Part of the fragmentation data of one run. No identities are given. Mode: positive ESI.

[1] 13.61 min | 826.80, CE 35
{"data": [[544.99, 0.044], [689.81, 0.172], [690.95, 1.000], [708.21, 0.123], [711.79, 0.062], [712.80, 0.121], [732.95, 0.137], [798.17, 0.059], [807.77, 0.056], [808.74, 0.049]]}

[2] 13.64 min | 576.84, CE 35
{"data": [[174.92, 0.058], [190.90, 0.064], [221.11, 0.138], [281.14, 0.137], [355.04, 0.270], [369.29, 0.045], [415.17, 0.169], [420.20, 0.049], [424.95, 0.070], [440.20, 0.167], [440.97, 0.271], [447.37, 0.049], [448.33, 0.065], [461.59, 0.168], [462.22, 0.779], [463.02, 0.541], [480.18, 0.124], [481.02, 0.052], [482.21, 0.179], [483.01, 0.563], [488.97, 0.114], [503.48, 0.043], [514.07, 0.054], [526.83, 0.045], [530.06, 0.072], [530.93, 0.108], [532.60, 0.099], [537.28, 0.054], [539.88, 0.069], [540.59, 0.055], [541.25, 0.066], [542.59, 0.056], [558.12, 0.667], [558.93, 1.000], [559.85, 0.266], [576.58, 0.110]]}

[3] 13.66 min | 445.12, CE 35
{"data": [[330.82, 0.153], [341.04, 0.251], [348.47, 0.041], [350.95, 0.130], [351.79, 0.040], [426.76, 0.614], [428.11, 0.093], [429.07, 1.000]]}

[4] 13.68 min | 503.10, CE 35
{"data": [[221.16, 0.070], [281.06, 1.000], [298.71, 0.068], [341.08, 0.115], [388.85, 0.084], [408.93, 0.112], [415.07, 0.198], [484.83, 0.242], [485.62, 0.052], [502.79, 0.042]]}

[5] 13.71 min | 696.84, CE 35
{"data": [[560.98, 1.000], [582.91, 0.049], [678.65, 0.054]]}

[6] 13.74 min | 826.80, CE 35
{"data": [[544.87, 0.061], [560.94, 0.048], [689.82, 0.217], [690.88, 1.000], [708.08, 0.093], [711.65, 0.086], [712.79, 0.164], [732.80, 0.204], [807.70, 0.040], [808.58, 0.073]]}

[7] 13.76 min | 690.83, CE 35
{"data": [[553.72, 0.052], [554.93, 0.235], [561.06, 0.046], [576.07, 0.098], [576.86, 0.133], [593.17, 0.042], [596.83, 1.000], [614.58, 0.051], [671.86, 0.052], [672.87, 0.209]]}

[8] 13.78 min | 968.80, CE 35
{"data": [[560.92, 0.625], [696.74, 0.419], [832.69, 1.000], [854.05, 0.091], [854.76, 0.214], [875.00, 0.043], [950.51, 0.109]]}

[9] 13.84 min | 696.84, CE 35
{"data": [[560.38, 0.217], [561.02, 1.000], [582.89, 0.068], [678.79, 0.074], [679.56, 0.060]]}

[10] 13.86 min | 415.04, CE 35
{"data": [[300.97, 0.199], [321.00, 0.049], [327.05, 1.000], [344.28, 0.041], [344.91, 0.062], [396.89, 0.099], [399.04, 0.049]]}

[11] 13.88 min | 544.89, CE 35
{"data": [[158.98, 0.148], [409.04, 0.060], [430.00, 0.080], [431.00, 1.000], [450.84, 0.164], [503.80, 0.046], [526.03, 0.129], [526.83, 0.280]]}

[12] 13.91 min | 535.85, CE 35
{"data": [[398.86, 0.059], [420.83, 0.094], [421.88, 1.000], [439.00, 0.043], [439.75, 0.368], [440.98, 0.066], [441.94, 0.076], [516.86, 0.074], [517.73, 0.207], [518.97, 0.064]]}

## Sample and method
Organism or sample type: Homo sapiens
Mass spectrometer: Thermo LTQ XL
Preparation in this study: Sweat pooled, frozen, lyophilized; SDS-PAGE in 2 gels (175 ug peptides or 2 ug protein), slices excised, in-gel digested, reversed-phase nanoLC-MS/MS (Easy-Spray PepMap) on LTQ XL.
Run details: treatment: exercise on treadmill; material: sweat; fraction: gel slice D; method: gel loaded with 2ug_Protein; chromatography: Reversed phase; Easy-Spray PepMap 50µm x 150µm, 100Å, 2µm
Title: The in-gel proteomic characterization of exercise-induced sweat - (part III)
Repository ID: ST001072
